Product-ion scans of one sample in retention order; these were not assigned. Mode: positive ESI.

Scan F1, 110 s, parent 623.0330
mz_array: [623.033,540.005,477.989,558.014,393.971,415.975,475.996,413.976,455.986,331.957,351.959,289.942,541.015,290.928,478.997,245.940,291.943,125.992,457.977]
intensity_array: [100,85,34,28,21,17,14,14,11,9,9,8,8,7,7,5,5,5,4]

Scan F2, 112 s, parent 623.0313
mz_array: [623.033,540.006,477.990,558.018,475.992,455.990,393.972,415.974,413.979,541.006,289.945,331.956,351.961,125.991,478.987,457.984,391.978,333.949,269.938,353.951,559.023,329.957,287.946]
intensity_array: [100,94,36,29,19,18,17,16,16,11,9,9,9,6,6,6,5,5,5,5,4,4,4]

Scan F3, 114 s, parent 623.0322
mz_array: [623.033,540.007,477.992,558.017,475.997,413.981,455.985,415.970,541.009,393.972,331.954,373.969,457.987,478.995,333.954,311.955,245.935,290.925,559.021,269.934,329.955]
intensity_array: [100,81,34,25,19,15,15,10,8,8,8,6,6,6,5,5,4,4,4,4,4]

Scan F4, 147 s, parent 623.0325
mz_array: [540.007,623.031,477.988,558.014,475.993,455.991,393.969,413.978,541.007,289.943,457.984,331.958,415.980,559.027,373.962,353.957,395.966,394.967,267.937,337.112,352.943,311.943,478.994,351.184]
intensity_array: [100,96,43,28,22,17,16,11,11,9,9,8,7,7,6,5,4,4,4,4,4,4,4,4]

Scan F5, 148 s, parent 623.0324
mz_array: [623.031,540.007,558.013,477.989,475.992,413.971,393.974,415.979,455.987,541.007,331.953,351.961,125.990,291.939,289.946,559.021,457.985,333.950,309.955,373.974,310.994]
intensity_array: [100,77,32,26,18,14,13,13,13,13,10,7,6,6,6,6,5,4,4,4,4]

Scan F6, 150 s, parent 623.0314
mz_array: [623.033,540.006,558.017,475.994,477.990,393.974,455.987,415.975,413.978,541.005,457.978,331.954,269.938,245.937,329.954]
intensity_array: [100,81,29,22,22,15,14,14,10,10,8,8,7,7,4]

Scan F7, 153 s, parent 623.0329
mz_array: [623.033,540.006,477.990,558.014,475.996,393.972,415.975,413.974,455.991,541.008,351.961,333.944,366.221,416.957,331.956,373.968,125.990,352.942,559.021,291.938,287.938,457.981,289.947,267.945]
intensity_array: [100,90,27,22,13,13,11,10,10,9,8,6,6,6,6,4,4,4,4,4,4,4,4,4]

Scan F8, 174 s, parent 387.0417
mz_array: [202.017,184.007,174.022,132.012,141.010,138.001,156.011,203.019,143.008,186.031,204.016,185.010,105.000]
intensity_array: [100,67,33,25,12,7,6,6,5,5,4,4,3]

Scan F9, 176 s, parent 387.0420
mz_array: [202.018,184.007,174.022,132.012,138.000,156.012,141.010,203.021,185.010,186.031,143.006,204.013]
intensity_array: [100,53,43,12,12,11,10,9,5,4,4,3]

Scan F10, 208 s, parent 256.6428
mz_array: [190.087,199.092,254.080,217.050,208.098,181.084,220.099,208.078,211.093,161.048,229.102,255.082,192.137,167.085,174.128,218.119,140.070,173.120,139.074,180.079,238.109,123.082,216.069,179.107,248.131,204.138,177.118,200.081]
intensity_array: [100,52,27,25,21,20,20,14,12,11,10,9,8,8,8,8,7,7,6,6,6,5,5,5,5,5,5,5]

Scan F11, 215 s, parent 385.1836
mz_array: [305.066,275.055,290.042,286.048,303.048,304.057,329.102,261.035,232.038,285.038,289.035,123.079,259.057,313.066,181.089,123.041,296.069,301.105,97.066,238.108,171.114,260.032,251.088,163.074,197.084,111.081,139.111,297.036]
intensity_array: [100,91,89,58,40,34,23,15,13,12,12,10,8,8,7,7,7,6,6,6,5,5,5,5,5,5,5,5]

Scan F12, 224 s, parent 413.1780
mz_array: [151.039,209.078,223.092,326.042,152.044,123.042,123.080,253.108,99.043,255.122,137.101,245.039,163.111,151.075,237.109,123.116,327.043,183.060,251.089,153.090,160.091,310.176,121.065,186.141,271.121,267.119,125.061,165.092]
intensity_array: [100,27,19,16,15,15,8,7,6,6,5,5,5,5,5,5,5,4,4,4,4,4,4,4,4,4,4,4]

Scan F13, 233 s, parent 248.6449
mz_array: [182.089,191.096,200.101,176.143,174.127,233.083,210.121,221.106,212.099,181.084,215.058,188.141]
intensity_array: [100,34,11,10,8,7,7,5,5,4,4,3]

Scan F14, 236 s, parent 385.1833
mz_array: [196.073,181.050,211.097,197.078,123.041,255.119,183.063,182.053,212.101,123.080,152.082,183.100,221.119]
intensity_array: [100,30,23,10,8,8,7,6,6,5,4,4,3]

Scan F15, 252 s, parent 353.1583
mz_array: [327.087,301.072,342.110,313.070,286.047,299.056,315.087,325.108,300.064]
intensity_array: [100,20,16,12,8,7,7,4,3]

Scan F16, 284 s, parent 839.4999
mz_array: [839.501,123.043,181.085,329.156,179.064,311.148,169.087,481.216,515.256,645.343,339.146,403.176,437.213,409.183,423.205,741.437,209.074,479.275,387.204,421.184,349.164,429.203,355.139,139.079,478.235,223.096,405.181,425.254]
intensity_array: [100,3,3,2,2,2,2,1,1,1,1,1,1,1,1,1,1,1,1,1,1,1,1,1,1,1,1,1]

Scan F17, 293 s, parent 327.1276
mz_array: [327.123,271.061,285.076,272.064,286.079,243.063,217.050,259.060]
intensity_array: [100,50,21,9,6,4,3,2]

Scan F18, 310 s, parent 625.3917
mz_array: [625.394,622.029,623.036,540.009,123.041,137.057,541.006,477.991,209.078,123.080,329.158,181.084,475.991,293.134,237.109,295.154,193.083,265.143,295.118,327.140,341.158]
intensity_array: [100,31,10,4,2,2,2,2,1,1,1,1,1,1,1,1,1,1,1,1,1]

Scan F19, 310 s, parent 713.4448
mz_array: [713.441,123.043,209.082,137.060,197.079,237.110,123.082,251.090,181.083,193.081,210.084,267.121,251.126,195.100,383.128,121.063,207.098,295.153,311.145,339.143,293.137,295.121,711.342,239.090,277.142,97.066,321.178,337.162]
intensity_array: [100,23,14,13,12,11,10,9,9,8,8,8,8,7,6,6,6,6,6,6,6,6,6,6,5,5,5,5]

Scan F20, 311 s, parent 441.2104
mz_array: [340.323,283.264,341.326,300.291,284.266,102.092,85.065,342.328,150.055,301.296,123.117]
intensity_array: [100,58,23,16,12,10,4,4,4,4,3]

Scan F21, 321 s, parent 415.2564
mz_array: [415.257,109.064,255.120,359.192,97.066,123.080,209.079,195.101,223.091,123.041,169.089,413.197,137.095,111.080,163.074,209.115,91.055,121.099,137.054,161.131,371.189,99.048,207.098,117.069,181.084,138.100,147.121,151.035]
intensity_array: [100,13,10,10,9,9,9,9,8,8,7,7,7,7,6,6,5,5,5,5,5,5,4,4,4,4,4,4]

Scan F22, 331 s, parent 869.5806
mz_array: [869.581,197.078,137.059,123.041,181.085,781.532,267.119,123.083,283.120,511.266,239.091,295.156,416.221,223.095,295.124,251.120,423.198,349.197,782.527,383.172,209.081,235.132,523.284,281.137,325.162,411.203,434.234,355.200]
intensity_array: [100,14,13,12,12,10,9,9,9,9,8,8,8,8,7,7,7,7,7,7,6,6,6,6,6,6,6,6]

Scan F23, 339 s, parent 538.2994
mz_array: [309.169,151.074,152.081,266.150,280.165,138.065,165.089,123.042,166.096,180.113,504.291,154.060,295.150,310.171,181.086,139.071,251.121,295.126,123.081,137.058,267.124,221.116,193.082,535.285,434.251,281.165,353.160,409.224]
intensity_array: [100,62,43,32,32,30,28,19,18,18,18,17,16,16,14,11,11,9,9,9,9,8,8,8,8,8,8,7]

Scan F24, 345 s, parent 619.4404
mz_array: [619.441,540.006,477.987,209.080,123.041,393.967,475.995,558.019,313.163,197.078,181.084,455.992,293.137,323.150,253.106,97.066,330.154,111.082,279.127,329.159,265.095,415.973,223.097,235.130,169.083,413.976,388.243,283.116]
intensity_array: [100,9,3,3,3,3,2,2,2,2,2,2,2,2,2,1,1,1,1,1,1,1,1,1,1,1,1,1]

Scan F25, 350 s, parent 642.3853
mz_array: [364.103,382.114,320.112,336.109,374.161,274.105,246.113,234.112,209.078,348.183,376.178,318.100,123.040,292.122,231.104,176.071,438.181,365.111,392.171,264.122,276.122,320.188,197.078,331.158,330.172,181.084,302.104,177.092]
intensity_array: [100,81,53,46,44,39,30,26,25,23,22,21,21,20,19,19,19,19,18,17,16,15,15,15,15,15,15,14]

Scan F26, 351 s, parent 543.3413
mz_array: [407.241,543.341,408.245,487.278,123.041,409.247,209.081,232.134,195.100]
intensity_array: [100,90,18,8,6,4,4,3,3]

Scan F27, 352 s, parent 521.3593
mz_array: [317.151,290.142,245.165,262.146,261.160,289.152,291.146,234.152,218.154,335.159,216.140,109.102,519.290,519.373,137.057,193.085,123.079,188.142,209.084,347.232,246.169,237.108,195.101,271.146,235.136,205.122,243.145,137.097]
intensity_array: [100,98,56,39,35,32,25,22,22,22,21,20,18,17,14,14,13,13,13,13,13,12,11,11,11,10,10,10]

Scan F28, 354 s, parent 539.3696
mz_array: [407.241,321.183,395.255,317.152,322.186,123.042,295.155,223.094,195.099,408.247,295.117,265.114,123.082,289.156,221.114,265.192,279.122,293.137]
intensity_array: [100,37,13,9,6,6,5,5,5,5,4,4,3,3,3,3,3,3]

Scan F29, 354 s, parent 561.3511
mz_array: [561.353,181.083,123.042,209.079,559.392,165.089,559.305,503.375,534.344,137.058,255.117,313.117,297.134,195.098,343.119,239.124,335.191,237.104,123.082,476.309,137.093,211.086,236.126,267.115,389.241,558.358,283.123,115.074]
intensity_array: [100,28,22,16,13,12,12,12,11,11,11,11,10,9,9,9,9,8,8,8,7,7,7,7,7,7,7,7]

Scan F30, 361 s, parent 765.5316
mz_array: [765.532,490.316,123.041,295.155,491.317,197.079,488.302,237.114,181.079,209.078,381.189,385.186,137.055,763.421,309.136,169.086,409.182,492.326,459.218,329.155,93.070,407.220,367.182,365.162,251.074,311.141,179.108,239.126]
intensity_array: [100,53,18,15,13,8,7,7,7,6,6,5,5,5,5,4,4,4,4,4,4,4,4,4,4,4,4,4]

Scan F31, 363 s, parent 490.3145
mz_array: [488.298,490.314,487.369,488.369,123.041,209.080,123.082,197.076,432.233,237.112,137.058,431.312,97.065,169.090,193.085,269.135,107.083,361.273,181.085,122.095,431.352,433.334,223.094,249.111,329.153,137.096,211.093,131.069]
intensity_array: [100,60,49,25,22,19,16,9,9,8,8,8,8,7,7,6,6,6,5,5,5,5,5,5,5,4,4,4]

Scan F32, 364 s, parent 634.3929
mz_array: [634.393,385.165,369.115,329.157,578.324,123.042,105.035,283.119,181.086,476.263,123.081,386.169,193.080,532.313,163.072,195.100,253.138,295.151,631.449,197.080,255.121,263.128,335.219,631.414,137.061,209.081,237.115,211.096]
intensity_array: [100,17,9,9,9,6,5,4,4,4,4,4,4,4,4,4,4,4,4,4,4,4,3,3,3,3,3,3]

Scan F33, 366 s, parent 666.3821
mz_array: [407.241,295.152,408.245,309.166,151.074,266.148,280.163,423.236,181.083,123.043,152.082,567.316,137.058,154.062,632.376,209.078,296.157,633.380,138.066,237.107,664.406,255.125]
intensity_array: [100,22,19,13,11,10,7,7,6,6,5,5,5,5,4,4,4,4,4,4,4,3]

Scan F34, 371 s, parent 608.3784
mz_array: [608.377,552.314,407.236,436.269,181.085,123.042,193.082,437.267,605.416,163.076,221.116,197.082,267.119,307.154,323.150,265.110,311.149,337.163,253.107,365.193,309.167,255.120,165.049,408.197,209.077,295.162,235.129,295.117]
intensity_array: [100,13,6,6,3,3,3,3,3,3,2,2,2,2,2,2,2,2,2,2,2,2,2,2,2,2,2,2]

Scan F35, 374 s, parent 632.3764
mz_array: [632.377,576.317,255.120,123.042,530.310,237.109,329.157,195.102,197.078,137.056,313.163,181.084,385.187,323.147,325.164,269.136,99.044,223.098,121.061,177.087,193.082,253.108,369.194,209.078,309.168,341.163,573.446,311.148]
intensity_array: [100,14,13,12,12,12,11,9,9,9,8,7,7,7,7,7,6,6,6,5,5,5,5,5,5,5,5,5]

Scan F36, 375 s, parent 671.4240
mz_array: [671.424,407.241,360.215,408.244,361.218,615.360,151.072,409.248,669.413,535.323,123.041,237.112,616.366,362.221]
intensity_array: [100,38,37,9,7,3,2,2,2,1,1,1,1,1]

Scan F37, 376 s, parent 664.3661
mz_array: [307.152,293.138,407.242,345.182,421.221,309.170,317.188,389.169,449.265,375.189,151.072,266.148,123.044,408.250,329.158,401.246,423.236,445.237,193.083,197.078,137.056,299.175,347.194,123.081,661.461,323.150,367.120,138.064]
intensity_array: [100,90,79,60,42,40,37,37,31,29,26,24,24,24,21,21,20,18,18,17,16,16,15,14,14,14,14,13]

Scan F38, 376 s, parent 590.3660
mz_array: [279.157,590.368,587.417,407.243,123.041,280.160,266.149,151.072,166.096,588.411,138.066,195.100,329.157,209.080,169.086,255.120,197.076,211.099,251.126,267.122,269.135,253.105,239.127,323.143,163.113,313.160,183.065,293.134]
intensity_array: [100,74,24,21,14,13,12,12,10,9,9,7,6,6,6,5,5,5,4,4,4,4,4,4,4,3,3,3]

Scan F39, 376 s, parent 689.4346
mz_array: [689.436,662.424,123.042,687.398,255.120,209.077,197.079,181.085,267.124,329.157,237.109,137.058,253.139,223.091,369.190,195.098,183.062,625.149,343.173,663.423,309.132,385.183,357.153,121.063,325.122,179.102,687.510,239.087]
intensity_array: [100,23,22,17,15,14,12,11,11,10,10,10,8,7,7,7,7,7,6,6,6,6,6,6,6,6,5,5]

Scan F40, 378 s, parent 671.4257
mz_array: [671.425,407.241,360.215,361.218,408.246,450.270,375.195,449.264,443.207,604.380,376.194,279.158,409.245,137.058,123.042]
intensity_array: [100,98,92,21,20,11,6,6,5,5,5,4,4,3,3]

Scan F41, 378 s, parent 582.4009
mz_array: [232.134,230.118,276.124,322.130,304.119,294.134,204.139,248.129,169.050,233.137,202.123,258.114,231.122,277.126,260.129,278.138,203.107,323.132,378.192,220.134,136.076,302.102,305.121,179.034,295.138,266.140,190.123,141.055]
intensity_array: [100,84,75,52,39,30,27,22,19,17,15,15,14,13,12,11,10,9,8,8,7,7,7,6,6,6,5,4]

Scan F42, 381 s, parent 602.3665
mz_array: [602.367,546.305,548.320,547.305,353.177,251.107,279.157,237.094,307.095,474.244,279.102,137.057,472.230,123.042,549.320,223.111,381.169,428.242,181.083,528.295,325.169,255.119,266.148,490.244,195.100,303.162,502.317,209.079]
intensity_array: [100,14,5,4,4,4,3,2,2,2,2,1,1,1,1,1,1,1,1,1,1,1,1,1,1,1,1,1]

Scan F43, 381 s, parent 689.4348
mz_array: [689.435,633.373,353.174,517.324,307.098,279.103,381.171,634.380,123.042,329.153,686.443,472.271,251.108,324.120,223.093,255.121,427.249,341.159,137.057,518.326,398.198,489.258,253.104,687.441,195.099,455.246,325.180,197.080]
intensity_array: [100,6,3,3,2,2,2,1,1,1,1,1,1,1,1,1,1,1,1,1,1,1,1,1,1,1,1,1]

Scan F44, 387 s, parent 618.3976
mz_array: [616.382,618.396,540.008,295.097,560.316,181.085,209.078,123.041,329.158,105.034,195.099,267.104,477.991,341.157,197.080,369.171,223.099,561.338,255.119,363.184,293.135,237.110,251.107,193.083,253.105,137.058,191.071,239.089]
intensity_array: [100,93,12,10,10,9,8,8,8,8,7,6,6,6,5,5,5,4,4,4,4,4,4,4,4,4,4,4]

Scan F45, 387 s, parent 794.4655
mz_array: [407.244,535.328,792.490,760.458,181.085,123.041,423.232,536.325,255.121,137.056,197.079,266.150,408.241,690.416,193.083,237.113,403.197,455.222,179.104,221.113,253.108,442.229,279.159,423.201,195.097,340.153,419.205,223.095]
intensity_array: [100,68,63,41,37,35,32,29,28,26,23,23,22,20,19,19,18,18,16,16,16,16,15,15,14,14,13,13]

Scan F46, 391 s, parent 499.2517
mz_array: [123.041,237.112,137.059,295.152,181.085,209.079,193.084,195.100,179.068,267.119,255.121,251.128,197.078,223.095,221.115,367.175,139.072,121.062,283.111,195.065,311.147,179.106,499.257,249.107,123.082,253.102,497.242,497.281]
intensity_array: [100,96,72,71,66,64,60,59,53,53,51,49,49,46,42,40,38,38,37,36,33,32,32,31,29,29,29,28]

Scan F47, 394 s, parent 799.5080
mz_array: [799.508,797.495,743.445,663.403,279.158,123.042,181.084,407.243,255.121,209.078,195.097,664.413,267.121,423.236,309.169,695.397,329.160,253.109,311.145,439.232,237.112,797.416,385.181,137.058,360.217,415.198,744.453,427.193]
intensity_array: [100,4,4,3,3,2,2,2,2,2,2,2,2,2,2,1,1,1,1,1,1,1,1,1,1,1,1,1]

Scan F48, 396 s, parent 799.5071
mz_array: [799.507,407.241,488.299,663.408,279.158,408.244,489.301,664.408,360.214,151.073,219.122,280.163,266.151,743.441,665.417,490.307,797.499,409.247]
intensity_array: [100,31,26,18,12,8,7,6,3,3,2,2,2,1,1,1,1,1]

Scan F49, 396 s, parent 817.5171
mz_array: [817.518,815.489,123.042,255.119,137.057,341.158,195.100,814.506,209.078,181.084,761.459,329.156,323.143,223.092,253.107,197.079,455.224,385.187,163.073,237.115,815.420,211.096,441.210,403.196,221.116,367.175,251.087,369.190]
intensity_array: [100,10,8,6,6,6,5,5,4,4,4,4,3,3,3,3,3,3,3,3,3,3,3,3,3,3,3,3]

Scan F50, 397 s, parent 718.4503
mz_array: [718.451,279.157,407.242,497.295,716.489,496.294,255.119,123.043,209.078,195.100,716.434,137.057,283.120,267.122,423.218,197.080,266.150,320.145,341.162,329.157,311.146,321.160,211.099,269.135,387.199,123.079,422.217,151.072]
intensity_array: [100,60,41,34,25,19,16,15,15,13,13,13,12,12,12,12,12,12,11,11,11,11,10,10,10,10,10,9]

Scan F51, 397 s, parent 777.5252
mz_array: [443.183,369.181,371.198,397.176,415.187,445.269,425.172,529.329,444.186,399.194,573.320,351.172,353.184,517.252,461.190,471.248,473.267,545.323,389.209,398.180,123.041,324.159,372.201,501.330,417.205,387.195,775.005,370.186]
intensity_array: [100,58,54,53,52,51,44,29,27,26,25,25,25,24,23,22,20,17,16,16,15,15,14,14,14,13,13,13]

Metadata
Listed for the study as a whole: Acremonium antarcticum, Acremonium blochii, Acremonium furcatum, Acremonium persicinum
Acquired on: impact HD
Preparation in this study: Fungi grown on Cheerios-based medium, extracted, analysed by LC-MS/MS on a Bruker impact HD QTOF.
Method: LC-MS/MS, Bruker impact HD
Medium: Cheerios-based medium
Dataset: Metabolomic fungi samples grown on a Cheerios-based medium
